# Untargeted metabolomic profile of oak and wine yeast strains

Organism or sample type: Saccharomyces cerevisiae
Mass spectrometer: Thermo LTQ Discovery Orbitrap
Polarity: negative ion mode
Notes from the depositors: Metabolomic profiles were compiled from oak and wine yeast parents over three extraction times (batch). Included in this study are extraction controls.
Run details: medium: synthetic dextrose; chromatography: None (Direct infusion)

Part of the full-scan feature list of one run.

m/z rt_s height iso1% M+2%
276.848 15 7.1e4 - -
344.033 15 5.9e4 - -
158.971 15 5.6e4 - -
212.045 15 3.3e4 - -
143.036 16 1.4e5 - -
173.094 16 5.5e4 - -
336.962 16 5.0e4 - -
94.981 16 1.9e6 - -
281.108 16 8.5e4 - -
168.028 16 8.4e4 - -
283.030 16 7.3e4 - -
183.018 16 6.9e4 - -
228.919 16 6.4e4 - -
216.124 16 5.5e4 - -
268.860 16 4.1e4 - -
317.038 16 2.6e4 - -
153.017 17 4.8e4 - -
346.837 17 3.8e4 - -
311.147 17 3.1e4 - -
167.044 17 6.9e4 - -
195.899 17 2.5e4 - -
251.097 17 4.0e4 - -
240.881 17 3.1e4 - -
256.855 18 3.5e4 - -
195.892 18 6.8e4 - -
485.783 18 4.4e4 - -
252.886 18 3.7e4 - -
197.100 18 2.2e4 - -
94.981 19 2.4e6 - -
783.564 19 4.4e4 - -
317.161 19 3.3e4 - -
66.085 19 2.7e4 - -
290.842 19 4.0e4 - -
399.834 20 3.4e4 - -
304.849 20 3.2e4 - -
230.950 21 6.3e4 - -
310.841 21 3.3e4 - -
399.842 21 3.2e4 - -
145.099 22 8.3e4 - -
211.061 22 5.9e4 - -
